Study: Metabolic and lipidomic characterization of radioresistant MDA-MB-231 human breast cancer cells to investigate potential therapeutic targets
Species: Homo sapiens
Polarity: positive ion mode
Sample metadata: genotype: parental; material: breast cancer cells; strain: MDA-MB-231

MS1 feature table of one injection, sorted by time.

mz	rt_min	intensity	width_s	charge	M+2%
799.9	0.43	2.8e4	2	-	-
609.8	0.43	2.3e4	3	-	-
532.1	0.43	2.0e4	8	-	-
798.7	0.43	1.9e4	10	-	-
748.5	0.43	1.9e4	3	-	-
747.4	0.43	1.7e4	3	-	-
811.1	0.43	1.5e4	3	-	-
1068.5	0.43	1.5e4	1	-	-
671.2	0.43	1.4e4	7	-	-
797.6	0.44	1.9e4	4	-	-
641.0	0.44	1.8e4	10	-	-
577.1	0.44	1.8e4	1	-	-
612.9	0.44	2.2e4	16	-	-
833.4	0.44	1.6e4	2	-	-
1008.8	0.44	2.8e4	3	-	-
625.0	0.44	2.5e4	9	-	-
982.8	0.44	1.6e4	1	-	-
563.6	0.44	2.1e4	2	-	-
706.7	0.44	1.5e4	1	-	-
733.5	0.45	2.6e4	2	-	-
592.5	0.45	1.8e4	1	-	-
591.3	0.45	1.6e4	4	-	-
614.7	0.45	1.7e4	3	-	-
625.6	0.45	1.5e4	4	-	-
789.7	0.45	2.5e4	4	-	-
796.5	0.45	1.9e4	11	-	-
812.3	0.45	1.8e4	3	-	-
985.4	0.45	1.8e4	3	-	-
744.5	0.45	1.6e4	6	-	-
735.0	0.45	1.5e4	1	-	-
768.5	0.45	2.2e4	12	-	-
805.9	0.45	1.6e4	11	-	-
747.6	0.45	1.4e4	5	-	-
508.9	0.46	2.0e4	4	-	-
704.5	0.46	2.5e4	14	-	-
750.3	0.46	1.8e4	8	-	-
1055.7	0.46	1.6e4	4	1	-
816.9	0.46	2.8e4	12	-	-
814.8	0.46	2.0e4	4	-	-
1007.3	0.46	1.7e4	1	-	-
594.0	0.46	2.6e4	4	-	-
823.1	0.46	2.1e4	8	-	-
806.3	0.46	1.7e4	10	-	-
615.9	0.46	1.6e4	5	-	-
794.9	0.46	1.5e4	4	-	-
797.8	0.46	1.4e4	2	-	-
821.3	0.46	2.3e4	4	-	-
811.6	0.46	1.7e4	9	-	-
894.9	0.46	1.6e4	6	-	-
719.5	0.46	1.6e4	3	-	-
623.2	0.46	1.6e4	5	-	-
1042.9	0.46	1.5e4	7	-	-
766.4	0.46	1.5e4	3	-	-
1009.1	0.47	2.7e4	7	-	-
733.2	0.47	2.0e4	2	-	-
810.5	0.47	2.0e4	4	-	-
608.0	0.47	1.8e4	1	-	-
748.5	0.47	1.5e4	7	-	-
816.6	0.47	2.2e4	2	-	-
985.7	0.47	2.1e4	2	-	-
1049.0	0.47	2.0e4	1	-	-
834.0	0.47	2.0e4	7	-	-
1043.3	0.47	1.4e4	3	1	-
762.5	0.47	2.5e4	7	-	-
576.2	0.47	2.1e4	7	-	-
1036.5	0.47	1.5e4	5	-	-
593.0	0.47	2.8e4	1	-	-
1036.2	0.47	1.7e4	7	-	-
585.1	0.47	2.3e4	12	-	-
810.5	0.47	2.1e4	7	-	-
1086.5	0.47	1.8e4	2	1	-
1042.2	0.47	1.7e4	2	-	-
746.1	0.47	1.5e4	2	-	-
836.7	0.47	1.5e4	3	-	-
897.0	0.47	1.4e4	5	-	-
576.6	0.48	2.6e4	8	-	-
703.3	0.48	2.3e4	4	-	-
607.5	0.48	2.0e4	9	-	-
1036.0	0.48	1.6e4	4	-	-
748.8	0.48	1.5e4	2	-	-
782.6	0.48	2.9e4	6	1	-
895.6	0.48	2.1e4	1	-	-
641.0	0.48	1.8e4	9	-	-
812.8	0.48	1.7e4	5	-	-
776.3	0.48	1.6e4	16	-	-
733.4	0.48	2.9e4	5	-	-
611.7	0.48	2.5e4	12	-	-
747.4	0.48	2.1e4	5	-	-
625.3	0.48	1.9e4	2	-	-
833.2	0.48	1.8e4	1	-	-
832.1	0.48	1.7e4	12	-	-
795.8	0.48	1.6e4	23	-	-
685.1	0.48	1.5e4	8	-	-
1035.7	0.48	1.5e4	1	-	-
895.8	0.48	2.6e4	2	-	-
564.1	0.48	2.1e4	5	-	-
798.4	0.48	2.0e4	5	-	-
592.1	0.48	1.9e4	4	-	-
628.9	0.48	1.6e4	3	-	-
848.1	0.48	1.6e4	1	-	-
